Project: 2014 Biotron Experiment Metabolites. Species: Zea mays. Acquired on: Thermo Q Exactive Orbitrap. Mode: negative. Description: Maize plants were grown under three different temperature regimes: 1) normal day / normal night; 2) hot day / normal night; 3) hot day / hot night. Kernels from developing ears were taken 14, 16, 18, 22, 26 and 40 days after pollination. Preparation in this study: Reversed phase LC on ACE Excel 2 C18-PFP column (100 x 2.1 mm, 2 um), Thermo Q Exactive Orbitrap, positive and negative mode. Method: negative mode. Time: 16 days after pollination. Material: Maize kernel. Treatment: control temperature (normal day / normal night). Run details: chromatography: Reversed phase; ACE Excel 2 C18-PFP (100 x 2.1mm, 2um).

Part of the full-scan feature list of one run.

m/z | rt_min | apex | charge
259.1907 | 11.49 | 6.4e4 | 1
146.9610 | 11.50 | 1.2e5 | -
129.0194 | 11.51 | 4.4e4 | -
221.0815 | 11.52 | 1.4e5 | 1
289.0693 | 11.52 | 4.1e4 | -
384.9347 | 11.53 | 2.8e5 | -
170.9442 | 11.53 | 1.1e5 | -
395.2109 | 11.53 | 7.8e4 | 1
96.9597 | 11.54 | 1.9e5 | -
140.9861 | 11.54 | 1.1e5 | -
315.1815 | 11.55 | 1.1e5 | 1
112.9724 | 11.55 | 7.4e4 | -
447.1341 | 11.55 | 5.7e4 | 1
92.0065 | 11.58 | 2.2e5 | -
96.9597 | 11.60 | 1.9e5 | -
129.0194 | 11.61 | 4.2e4 | -
265.1420 | 11.62 | 1.4e5 | 1
146.9610 | 11.62 | 1.3e5 | -
91.0126 | 11.62 | 5.3e4 | -
243.1599 | 11.63 | 4.6e5 | 1
113.0177 | 11.64 | 5.6e4 | -
171.1027 | 11.65 | 5.4e4 | -
179.0712 | 11.65 | 2.8e5 | 1
387.2860 | 11.65 | 1.3e5 | 1
247.0588 | 11.65 | 8.5e4 | 1
170.9855 | 11.65 | 4.2e4 | -
394.9750 | 11.66 | 4.2e5 | 1
452.9224 | 11.66 | 1.4e5 | -
330.9794 | 11.66 | 1.2e5 | 1
395.2112 | 11.67 | 7.7e4 | 1
93.0075 | 11.69 | 1.0e5 | -
96.9597 | 11.70 | 1.8e5 | -
112.9724 | 11.71 | 8.0e4 | -
237.1165 | 11.71 | 4.8e4 | -
270.2073 | 11.71 | 4.9e4 | -
101.0241 | 11.72 | 1.1e5 | -
129.0194 | 11.73 | 4.5e4 | -
146.9610 | 11.74 | 1.1e5 | -
251.0920 | 11.74 | 1.9e5 | 1
207.1025 | 11.74 | 1.8e5 | 1
485.0192 | 11.76 | 3.3e5 | 1
253.1442 | 11.76 | 1.3e5 | 1
553.0042 | 11.76 | 6.4e4 | 1
862.2512 | 11.77 | 6.4e4 | -
321.1313 | 11.77 | 4.7e4 | -
397.2199 | 11.78 | 1.5e5 | 1
861.2438 | 11.78 | 1.4e5 | -
465.2071 | 11.79 | 4.4e4 | -
285.2068 | 11.81 | 7.7e4 | 1
142.9815 | 11.81 | 5.0e4 | -
749.4095 | 11.84 | 9.5e4 | 1
331.2485 | 11.84 | 8.4e4 | 1
112.9724 | 11.86 | 7.9e4 | -
96.9597 | 11.86 | 1.9e5 | -
113.0167 | 11.86 | 5.5e4 | -
205.0869 | 11.87 | 4.3e4 | -
293.1792 | 11.87 | 3.8e4 | -
193.0868 | 11.88 | 7.2e4 | -
311.1863 | 11.88 | 8.3e4 | 1
331.0423 | 11.92 | 8.3e4 | -
142.9814 | 11.92 | 4.5e4 | -
92.0066 | 11.93 | 2.1e5 | -
113.0171 | 11.93 | 5.6e4 | -
75.0080 | 11.93 | 9.5e4 | -
360.2751 | 11.93 | 5.8e4 | 1
255.1210 | 11.94 | 3.9e4 | -
112.9534 | 11.94 | 5.3e4 | -
313.1652 | 11.95 | 4.4e4 | -
325.2020 | 11.95 | 3.8e4 | -
92.0066 | 11.96 | 2.3e5 | -
187.1339 | 11.96 | 1.1e5 | -
142.9816 | 11.96 | 4.3e4 | -
112.9720 | 11.96 | 5.9e4 | -
287.2225 | 11.98 | 4.3e4 | -
285.2069 | 11.99 | 8.7e4 | 1
113.0164 | 11.99 | 4.4e4 | -
142.9816 | 12.00 | 5.0e4 | -
96.9597 | 12.02 | 1.7e5 | -
91.0125 | 12.02 | 4.3e4 | -
307.1544 | 12.02 | 3.8e4 | -
241.1444 | 12.03 | 4.6e4 | -
593.2723 | 12.05 | 1.2e5 | 1
112.9546 | 12.05 | 4.2e4 | -
134.8653 | 12.07 | 5.7e4 | -
113.0172 | 12.07 | 5.3e4 | -
96.9597 | 12.08 | 1.8e5 | -
296.9973 | 12.08 | 4.1e4 | -
285.1166 | 12.08 | 9.5e4 | 1
112.9723 | 12.08 | 8.8e4 | -
90.9936 | 12.08 | 4.9e4 | -
112.9529 | 12.08 | 4.4e4 | -
360.2751 | 12.09 | 3.9e5 | 1
310.1734 | 12.11 | 9.6e4 | -
91.0127 | 12.11 | 5.2e4 | -
112.9533 | 12.12 | 5.1e4 | -
257.1753 | 12.12 | 7.6e4 | -
201.1492 | 12.12 | 5.0e4 | -
287.2226 | 12.13 | 6.8e4 | 1
112.9544 | 12.13 | 5.1e4 | -
473.1816 | 12.14 | 6.1e4 | 1
